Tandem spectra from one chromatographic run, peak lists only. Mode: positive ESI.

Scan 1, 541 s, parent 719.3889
105.0363   6,
163.1106   10,
183.1213   6,
185.1446   7,
209.1114   6,
255.2349   10,
283.2605   21,
284.2646   8,
287.1435   9,
311.2277   7,
447.3026   9,
481.2462   7,
487.3145   7,
511.4013   8,
599.4453   25,
600.4512   12,
639.4343   7,
716.4897   6,
717.4815   8,
717.5193   12,
717.5655   6,
719.3975   100

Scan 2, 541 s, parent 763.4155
107.9646   8,
117.0882   12,
126.1059   10,
139.1012   9,
173.1519   13,
214.1525   9,
276.1974   9,
279.2522   9,
283.2608   34,
323.1860   10,
365.1310   12,
493.4076   10,
600.4264   9,
643.4749   48,
644.4911   20,
662.4816   16,
663.4854   14,
719.3801   10,
729.5665   11,
759.5477   9,
760.5800   15,
763.4225   100

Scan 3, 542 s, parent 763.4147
130.0160   9,
174.1643   9,
175.1349   12,
221.0766   8,
231.2083   10,
233.1730   10,
283.2610   28,
284.2747   8,
327.2410   8,
337.1086   14,
349.2388   9,
362.2540   9,
365.1314   12,
369.7697   10,
643.4760   28,
644.4742   14,
661.4780   10,
662.4935   10,
760.5563   11,
761.5514   14,
761.5892   22,
763.4261   100

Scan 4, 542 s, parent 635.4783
115.0748   27,
117.0925   16,
151.1089   16,
173.1537   18,
227.1323   16,
231.1896   19,
233.1736   25,
272.1877   17,
283.2625   100,
284.2661   64,
328.2668   16,
328.7569   16,
395.3627   17,
411.3607   28,
492.2600   18,
523.3395   16,
626.9790   27,
632.5010   29,
632.5804   52,
633.4217   16,
633.5439   33,
633.5820   52

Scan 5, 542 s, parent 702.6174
113.0597   9,
125.0966   10,
164.0794   9,
177.0783   9,
229.1451   10,
269.2449   9,
273.2120   9,
300.2270   10,
309.2764   90,
310.2819   29,
311.2809   13,
323.2468   10,
365.1346   100,
366.1447   10,
387.2361   20,
417.2344   14,
504.3937   13,
617.4632   13,
699.5327   17,
700.5262   13,
700.5993   17,
702.6243   75

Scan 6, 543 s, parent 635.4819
115.1111   10,
117.0902   10,
159.1426   8,
173.1524   10,
175.1284   9,
211.0894   10,
231.1987   14,
269.7177   8,
283.2607   34,
284.2650   8,
298.7443   6,
411.3537   7,
601.4780   6,
617.4517   10,
626.9743   21,
627.4752   21,
632.5165   13,
632.5872   17,
633.4832   13,
633.5227   10,
633.5829   10,
635.4872   100

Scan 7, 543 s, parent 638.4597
115.1110   10,
117.0913   20,
141.1126   11,
173.1524   10,
175.1319   7,
177.1296   12,
231.1898   16,
233.1722   12,
270.2267   7,
290.2220   12,
299.2497   8,
337.0945   9,
374.2872   8,
507.4001   9,
626.9777   33,
627.4783   24,
627.9807   20,
629.4550   20,
635.4880   85,
635.9892   87,
636.4869   74,
638.4658   100

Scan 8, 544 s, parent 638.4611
115.1115   11,
173.1507   14,
231.1942   4,
243.1797   4,
447.2988   4,
626.9726   18,
627.4779   24,
627.9825   12,
629.4597   13,
629.9585   5,
635.4876   81,
635.9896   100,
636.4917   40,
638.4658   61

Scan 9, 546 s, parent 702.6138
109.0997   9,
147.1155   9,
163.0734   11,
175.1234   9,
203.0213   9,
245.1803   10,
249.0400   9,
269.2410   14,
271.2659   10,
301.9141   10,
309.2754   100,
310.2793   22,
311.2888   11,
365.1356   74,
377.3223   9,
391.2393   9,
419.2379   22,
617.4680   9,
686.6041   11,
699.4695   12,
699.5406   15,
700.5310   12

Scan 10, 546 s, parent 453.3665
105.0695   12,
109.1004   10,
121.1000   11,
135.1152   10,
137.1328   19,
138.1368   10,
175.0139   29,
175.1476   17,
179.1742   12,
180.1792   11,
189.1585   11,
191.1781   11,
203.1772   20,
204.1815   11,
215.1772   24,
245.1553   12,
256.2097   15,
263.2014   10,
273.1852   14,
393.3500   45,
394.3515   15,
453.3712   100

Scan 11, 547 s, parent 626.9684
115.1109   41,
117.0880   19,
159.1384   14,
173.1541   59,
174.1577   18,
231.1944   33,
233.1737   14,
243.1777   14,
269.7170   25,
272.1978   14,
299.2377   24,
328.2655   14,
359.2521   14,
411.3608   16,
472.8570   17,
623.4843   17,
624.1481   15,
624.4576   15,
624.7863   33,
625.1257   21,
625.4478   20,
626.9746   100

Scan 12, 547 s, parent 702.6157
99.0448   9,
117.0890   8,
121.1020   10,
133.0830   10,
185.1339   8,
231.1963   10,
243.1749   8,
255.2686   8,
269.2431   10,
283.2612   8,
309.2764   98,
310.2821   23,
355.0665   8,
361.2369   8,
365.1346   80,
365.7932   8,
503.3946   9,
504.4073   17,
665.5048   8,
699.5105   11,
700.5984   11,
702.6216   100

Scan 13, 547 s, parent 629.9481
115.1121   36,
117.0889   18,
173.1527   47,
174.1567   14,
175.1349   14,
231.1926   32,
233.1729   18,
243.1776   32,
269.7189   19,
270.2127   16,
283.2603   55,
284.2652   17,
289.2325   15,
298.7388   20,
327.7596   16,
411.3641   27,
412.3604   17,
626.7677   17,
626.9771   62,
627.4757   100,
627.9762   25,
629.9548   36

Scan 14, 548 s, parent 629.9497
115.1113   31,
117.0896   18,
173.1531   59,
175.1298   13,
214.1505   22,
231.1948   33,
233.1744   31,
241.2078   14,
243.1722   14,
269.7188   21,
272.1927   16,
283.2626   100,
284.2701   14,
289.2354   14,
298.7393   20,
301.2151   14,
327.7544   14,
601.4455   12,
626.9755   33,
627.4815   52,
627.9804   23,
629.9544   28

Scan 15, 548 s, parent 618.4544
115.1122   33,
173.1520   100,
231.1896   27,
234.1793   20,
297.2713   30,
309.2812   47,
310.2781   22,
317.1070   21,
337.0994   31,
342.2523   21,
359.2108   26,
407.2799   20,
407.3080   26,
447.3408   20,
468.3373   20,
523.3809   22,
563.4210   21,
598.5495   26,
615.5527   21,
616.4856   27,
616.5486   27,
618.4624   35

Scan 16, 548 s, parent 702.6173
95.0871   8,
105.0349   9,
111.0772   9,
163.0735   13,
173.1534   16,
283.2723   12,
290.2221   9,
307.2610   12,
309.2780   94,
310.2762   11,
315.2863   13,
360.2892   9,
365.1348   100,
366.1459   14,
411.3764   9,
418.2194   11,
699.4755   9,
699.5223   13,
700.5117   10,
700.5670   9,
700.6096   9,
702.6255   80

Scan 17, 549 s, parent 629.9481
115.1107   71,
117.0899   37,
173.1539   72,
175.1290   23,
214.1528   17,
231.1963   37,
233.1746   37,
243.1751   27,
269.7200   32,
270.2193   24,
272.1987   23,
283.2616   81,
289.2362   18,
298.7396   24,
310.2268   17,
411.3576   28,
626.7729   19,
626.9757   83,
627.3952   18,
627.4792   100,
627.9763   65,
629.9533   42

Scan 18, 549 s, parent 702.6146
95.0876   9,
97.0996   7,
109.1018   10,
123.1144   7,
164.0795   7,
214.1557   13,
277.8787   7,
283.2717   8,
299.7314   8,
309.2779   86,
310.2820   44,
321.2555   7,
337.1171   7,
343.1609   11,
357.2916   8,
361.2389   10,
365.1340   88,
365.2915   10,
413.3667   9,
503.3904   20,
700.4863   8,
702.6234   100

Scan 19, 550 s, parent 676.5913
283.2615   48,
284.2687   11,
297.2718   5,
337.1026   48,
338.1065   4,
365.1349   100,
366.1379   18,
395.3617   8,
670.4786   4,
674.4964   4,
676.6013   25

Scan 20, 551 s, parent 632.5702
115.1107   31,
117.0903   11,
173.1533   29,
174.1568   14,
175.1287   10,
214.1613   12,
231.1955   26,
233.1734   17,
250.2005   13,
261.2046   9,
269.7156   24,
283.2616   100,
284.2617   33,
289.2378   21,
298.7349   11,
341.2745   9,
347.2783   14,
405.3165   15,
463.3686   11,
521.4003   9,
626.9747   9,
630.4714   12

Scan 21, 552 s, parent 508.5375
111.0458   8,
149.0219   8,
161.0984   8,
177.1128   9,
211.1376   9,
221.1212   9,
256.2666   7,
271.2180   8,
283.1699   9,
284.2984   8,
337.1006   15,
365.1325   10,
376.0048   8,
382.1517   9,
421.3478   8,
427.3477   8,
462.2007   8,
470.3371   9,
492.4635   9,
494.2829   9,
505.3883   8,
508.5409   100

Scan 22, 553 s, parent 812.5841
115.1103   20,
116.1149   13,
117.0906   17,
133.0831   8,
153.0927   8,
173.1508   15,
175.1343   12,
231.1901   14,
283.2597   16,
284.2656   9,
289.2411   8,
338.1124   9,
356.7846   9,
365.1349   32,
366.1366   8,
801.5988   9,
802.0916   12,
808.6826   18,
809.6146   100,
809.6883   22,
810.1142   79,
810.6149   52

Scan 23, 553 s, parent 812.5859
115.1130   19,
117.0910   21,
173.1525   26,
175.1321   15,
231.1962   11,
233.1704   11,
283.2645   43,
284.2663   16,
337.1022   13,
347.2746   9,
349.2596   8,
365.1371   25,
366.1356   13,
802.1041   14,
804.0969   12,
808.6756   21,
809.6163   76,
809.6905   19,
810.1154   100,
810.5121   10,
810.6185   51,
812.5954   68

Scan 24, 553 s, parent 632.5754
101.0932   7,
173.1495   16,
174.1616   7,
177.1154   8,
233.1789   10,
267.2088   8,
269.7194   11,
283.2625   100,
284.2629   23,
285.2608   11,
307.2650   8,
309.2260   7,
327.7593   9,
357.2335   10,
367.2586   12,
433.3503   11,
615.5468   10,
626.9687   8,
629.4735   8,
629.7677   7,
630.4772   11,
632.5779   45

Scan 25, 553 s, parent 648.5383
173.1557   8,
175.1325   9,
181.1252   9,
185.1122   9,
210.1103   9,
233.1758   13,
247.1669   8,
255.2323   17,
303.1797   10,
307.1836   15,
309.2794   10,
323.2922   20,
324.2931   14,
330.7427   9,
337.1036   100,
338.1052   15,
410.3406   9,
423.3599   15,
611.5230   12,
631.5046   12,
645.4642   25,
648.5422   19

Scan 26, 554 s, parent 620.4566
101.0992   19,
105.0308   19,
117.0928   21,
121.0670   22,
173.1537   23,
281.1493   20,
281.2693   20,
291.2084   22,
308.8626   21,
330.2294   21,
340.3642   21,
356.8294   25,
365.1383   26,
533.4073   21,
544.3637   21,
607.8985   25,
617.4373   20,
617.4769   44,
618.1462   21,
618.4922   43,
618.6414   25,
620.4603   100

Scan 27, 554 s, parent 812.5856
115.1118   15,
173.1520   18,
175.1347   5,
231.1959   16,
233.1733   6,
283.2619   20,
284.2649   12,
289.2338   8,
337.1064   7,
365.1335   29,
366.1354   8,
487.3179   5,
677.4776   6,
778.6328   6,
797.6292   6,
801.0871   7,
808.6913   8,
809.6141   91,
810.1181   94,
810.4692   6,
810.6188   61,
812.5951   100

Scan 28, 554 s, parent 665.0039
117.0916   8,
173.1529   10,
178.0878   8,
183.1106   8,
231.1918   10,
243.1733   8,
275.2039   8,
283.2610   12,
298.7374   8,
305.1595   8,
327.7615   8,
365.1321   13,
395.3533   10,
649.5280   13,
655.9951   16,
656.4951   12,
661.4620   8,
661.5035   21,
662.4479   10,
662.5094   11,
663.4818   20,
665.0116   100

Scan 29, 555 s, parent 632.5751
117.0883   6,
133.0853   5,
155.1065   5,
177.1260   5,
215.1760   5,
231.1910   8,
283.2614   100,
284.2670   15,
289.2338   7,
290.2321   5,
300.2788   7,
321.2804   5,
341.2681   6,
359.2634   6,
365.1281   11,
405.3098   6,
433.3399   6,
600.4705   5,
615.5452   6,
616.5662   9,
626.4094   8,
632.5795   26

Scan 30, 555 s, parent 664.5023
115.1124   7,
117.0907   3,
173.1521   9,
233.1726   8,
291.2139   5,
321.1104   5,
330.2332   5,
356.7695   4,
365.1333   8,
655.9963   7,
656.4968   14,
658.4857   5,
659.4697   5,
661.4667   5,
661.4981   5,
661.5151   7,
661.5393   4,
661.9728   4,
662.1827   4,
662.5120   6,
662.8562   4,
664.5101   100

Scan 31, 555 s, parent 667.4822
115.1105   7,
117.0895   9,
173.1525   17,
175.1261   5,
195.1032   6,
231.1956   9,
233.1716   7,
345.2122   5,
365.1342   8,
366.1434   5,
429.2774   6,
656.0002   16,
656.4959   19,
656.9933   12,
658.4686   9,
658.9722   6,
663.5494   6,
664.5095   99,
664.8221   8,
665.0112   100,
665.5094   54,
667.4889   92

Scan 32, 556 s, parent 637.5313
157.0882   5,
171.1030   5,
173.1558   6,
183.1376   6,
214.1622   6,
231.1957   8,
255.2338   7,
269.7246   7,
279.1595   6,
283.2593   8,
299.7280   5,
301.2306   7,
337.0948   8,
353.2147   6,
393.3570   10,
434.3507   6,
605.4710   7,
634.4929   6,
634.5882   6,
635.4517   19,
635.5262   8,
637.5346   100

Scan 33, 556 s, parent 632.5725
93.0656   8,
145.1041   7,
155.0595   7,
174.1618   7,
199.1366   8,
250.1803   8,
273.1926   8,
283.2133   8,
283.2615   100,
284.2621   39,
286.2763   8,
291.2188   8,
323.2614   9,
342.2683   9,
415.3012   12,
433.3573   18,
469.3964   9,
615.5551   18,
616.5567   13,
617.5938   8,
629.4388   10,
632.5780   43

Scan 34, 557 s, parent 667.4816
115.1105   8,
117.0895   8,
173.1540   14,
175.1299   4,
231.1929   6,
233.1712   6,
269.7202   10,
388.2887   4,
655.9919   9,
656.4995   8,
657.5070   5,
658.4772   4,
658.9686   5,
663.5474   5,
664.5114   77,
665.0111   100,
665.5103   39,
667.4879   66

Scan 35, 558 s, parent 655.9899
115.1121   10,
133.0853   10,
173.1505   28,
174.1549   11,
175.1311   17,
231.1944   10,
233.1742   13,
269.7173   17,
270.2176   13,
283.2631   12,
284.2615   13,
291.2134   13,
309.2782   46,
337.1028   13,
338.1065   19,
339.1133   11,
379.2465   17,
401.2291   44,
411.3702   11,
653.5274   17,
654.0171   11,
655.9965   100

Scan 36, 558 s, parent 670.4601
173.1520   4,
231.1927   7,
658.9651   7,
666.9868   91,
667.4885   100,
667.9888   54,
668.4906   14,
670.4656   25

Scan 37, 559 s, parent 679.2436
173.1482   4,
233.1761   4,
283.2613   24,
284.2675   16,
291.2130   5,
337.1026   59,
338.1070   8,
365.1342   100,
366.1386   37,
367.1397   5,
675.4774   6,
676.6089   14,
677.4619   7,
677.5307   4,
677.6140   18

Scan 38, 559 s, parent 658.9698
115.1119   37,
173.1526   55,
231.1961   34,
233.1730   20,
243.1733   13,
269.7147   13,
272.1935   13,
289.2326   21,
298.7352   17,
301.2160   14,
307.2611   16,
309.2768   45,
310.2816   24,
347.2823   13,
356.7756   13,
401.2324   18,
446.8240   13,
655.5091   13,
656.0001   100,
656.4990   63,
657.0018   31,
658.9783   23

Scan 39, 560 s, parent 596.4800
105.0706   11,
125.0984   13,
139.0779   16,
139.1111   12,
151.1083   12,
167.1066   8,
169.0847   12,
174.1671   8,
183.1020   32,
195.0995   29,
259.1711   9,
261.1886   10,
277.1780   33,
293.1774   17,
295.1900   100,
296.1956   27,
411.3618   11,
576.5545   8,
593.4670   10,
593.5124   27,
594.4291   9,
594.5101   19

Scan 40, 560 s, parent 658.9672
115.1105   25,
117.0907   27,
173.1535   47,
231.1968   26,
233.1758   25,
243.1762   18,
269.2469   11,
269.7193   17,
272.1919   22,
283.2612   13,
298.7423   20,
301.7191   12,
307.2614   13,
309.2769   100,
310.2835   13,
327.7622   11,
401.2271   24,
429.2833   12,
655.9929   53,
656.4990   59,
656.9969   50,
658.9744   18

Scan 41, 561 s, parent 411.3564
105.0696   55,
107.0823   50,
119.0846   66,
123.0416   66,
135.1190   66,
144.0976   68,
155.1040   55,
183.1187   50,
190.9064   61,
195.1309   50,
200.1197   53,
259.2561   55,
331.2636   53,
371.3315   50,
375.2495   63,
380.2574   50,
409.3559   100

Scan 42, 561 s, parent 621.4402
117.0926   6,
145.0993   6,
169.1219   6,
173.1547   13,
186.1225   6,
214.1497   6,
233.1777   6,
265.1977   7,
272.2008   6,
291.2233   7,
295.1869   9,
301.2235   6,
322.9112   7,
327.7598   6,
331.2166   6,
356.7883   7,
582.4220   6,
588.5293   15,
618.1324   6,
619.4662   12,
619.5232   33,
621.4461   100

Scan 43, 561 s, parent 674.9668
121.0977   6,
125.0957   5,
199.1786   5,
227.1997   5,
281.2449   5,
283.2626   72,
284.2670   10,
307.2331   5,
309.2779   5,
337.1031   54,
338.1026   6,
365.1348   100,
366.1394   8,
411.3675   8,
670.9693   7,
671.4651   7,
671.5198   7,
671.9747   9,
672.4835   9,
672.5228   11,
672.5800   9,
674.9722   20

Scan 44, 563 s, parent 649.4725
173.1538   8,
255.2242   6,
261.1147   5,
297.2857   5,
337.1037   100,
338.1100   20,
360.6931   4,
365.1348   4,
646.4827   5,
646.5350   6,
647.4869   6,
647.5474   7

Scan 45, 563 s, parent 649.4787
115.1346   4,
118.0909   4,
123.1189   4,
151.0969   5,
193.1172   4,
255.2309   4,
261.1469   4,
289.2137   5,
307.1859   4,
335.1942   4,
337.1030   100,
338.1067   20,
355.2840   4,
365.1259   6,
646.5317   13,
647.4683   7,
647.5152   8,
647.5709   6,
649.4841   34

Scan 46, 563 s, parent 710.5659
365.1352   100,
366.1392   32,
367.1420   7,
371.2371   5,
429.2748   8,
707.4991   4,
707.5869   13,
708.5818   11,
710.5714   9

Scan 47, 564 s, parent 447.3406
93.0369   6,
121.0267   12,
122.0338   7,
132.0988   8,
141.1111   7,
141.1611   8,
149.0232   100,
149.1434   7,
150.0286   8,
151.0946   7,
167.0334   39,
167.0909   8,
168.0368   14,
177.1130   12,
213.1706   6,
307.1841   6,
308.1984   7,
332.2635   7,
364.3730   8,
365.1346   20,
433.2207   8,
444.3458   7

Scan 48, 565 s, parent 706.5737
365.1356   100,
366.1384   31,
367.1402   6,
703.6242   5,
706.5643   4

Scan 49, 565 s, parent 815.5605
115.1112   6,
173.1550   5,
231.1970   5,
365.1344   15,
369.2607   4,
811.6247   6,
812.0917   77,
812.5928   100,
813.0939   60,
813.5967   24,
815.5713   27

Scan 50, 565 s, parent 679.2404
283.2600   9,
337.1035   55,
338.1072   11,
365.1360   100,
366.1374   34,
367.1427   6

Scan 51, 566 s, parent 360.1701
105.0329   24,
163.0750   100,
164.0790   16

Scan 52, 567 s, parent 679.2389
283.2646   7,
337.1035   50,
338.1068   14,
365.1349   100,
366.1385   30,
367.1384   6

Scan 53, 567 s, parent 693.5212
115.1089   10,
117.0926   13,
173.1471   11,
231.1885   11,
233.1796   13,
255.2312   30,
256.2368   11,
283.2630   14,
309.2759   12,
353.0788   11,
381.1021   14,
661.5001   11,
685.0198   14,
685.5307   9,
687.5054   10,
690.4791   12,
690.5242   10,
690.5738   12,
690.6149   11,
691.0395   14,
691.5224   15,
693.5279   100

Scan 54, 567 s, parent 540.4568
99.0428   6,
105.0694   6,
111.0793   6,
133.1005   12,
134.0986   5,
163.1097   6,
175.1115   8,
185.1312   6,
193.1200   22,
201.1306   6,
211.1322   100,
212.1340   24,
231.1993   7,
250.2534   36,
492.4784   10,
504.4774   15,
505.4740   7,
522.4818   28,
523.4261   6,
523.4896   12,
537.2068   6,
538.5441   10

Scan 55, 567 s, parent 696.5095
115.1112   19,
165.0895   10,
173.1527   22,
175.1225   8,
175.1445   8,
195.1225   8,
205.1258   10,
227.1752   8,
254.1961   8,
283.2602   20,
309.2779   20,
365.1360   13,
381.1040   16,
387.2834   9,
545.4125   10,
658.5580   9,
685.5249   15,
693.5277   100,
694.0314   87,
694.5363   34,
694.6123   16,
696.5118   95

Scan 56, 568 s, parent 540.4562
99.0428   14,
101.0617   5,
127.0746   6,
145.1017   5,
149.0971   6,
153.1369   5,
157.0986   9,
175.1118   11,
176.1157   10,
193.1217   27,
194.1270   8,
211.1319   100,
212.1360   11,
250.2527   6,
264.2628   10,
268.2649   7,
307.2366   5,
492.4751   11,
504.4678   7,
522.4850   16,
523.4498   8,
523.4963   12

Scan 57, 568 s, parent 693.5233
115.1120   7,
117.0922   8,
141.1086   4,
173.1534   10,
197.1328   4,
233.1826   7,
255.2287   8,
283.2625   8,
301.2064   4,
377.2296   6,
381.1170   6,
387.2755   6,
527.3804   5,
685.0128   8,
685.5178   5,
686.0587   6,
687.9764   6,
690.4556   5,
690.5182   9,
691.5175   10,
691.6263   6,
693.5312   100

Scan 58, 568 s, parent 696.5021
115.1094   13,
173.1526   9,
231.1957   10,
233.1787   8,
250.2022   6,
256.2343   7,
269.7204   7,
279.1627   6,
283.2607   6,
309.2728   10,
310.2799   7,
337.1004   8,
685.0182   17,
685.5170   12,
686.0093   6,
688.5180   8,
693.4594   9,
693.5291   95,
693.8854   7,
694.0313   100,
694.5320   35,
696.5111   57

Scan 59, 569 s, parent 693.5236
115.1113   5,
117.0896   4,
173.1519   8,
175.1307   3,
176.1396   2,
231.1929   2,
233.1717   2,
255.2290   5,
319.2277   2,
365.1355   2,
381.1141   2,
685.0177   9,
685.5152   7,
686.0223   3,
686.4964   2,
687.4840   4,
688.0069   2,
690.5348   2,
690.5733   2,
691.5110   2,
692.0159   2,
693.5305   100

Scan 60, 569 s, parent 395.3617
105.0681   32,
108.0990   37,
109.1004   58,
118.0714   35,
123.1188   35,
130.0773   35,
133.1006   59,
135.1136   35,
141.1133   34,
142.0786   37,
147.1180   37,
159.1142   100,
171.0094   37,
177.1578   37,
195.1203   53,
199.1450   34,
213.1576   37,
272.2011   35,
275.2601   34,
337.1020   39,
377.1738   37,
378.3330   80

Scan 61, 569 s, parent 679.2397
337.1043   47,
338.1077   12,
365.1356   100,
366.1386   26,
677.5545   5

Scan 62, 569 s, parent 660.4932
125.0589   5,
184.1452   5,
188.1488   5,
255.2320   14,
283.2686   5,
307.2616   7,
309.1913   5,
309.2776   100,
310.2826   27,
311.2844   5,
317.1712   7,
321.1043   7,
365.1324   9,
366.1395   7,
385.7903   8,
403.2466   7,
619.4695   5,
625.5063   5,
657.4952   9,
658.4906   6,
658.5961   50,
660.4921   9

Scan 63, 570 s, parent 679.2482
283.2617   6,
337.1012   48,
338.1073   13,
365.1351   100,
366.1375   24,
676.6002   4,
677.5528   5

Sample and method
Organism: Homo sapiens
Mass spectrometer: maXis
Sample: material: skin swab
Project: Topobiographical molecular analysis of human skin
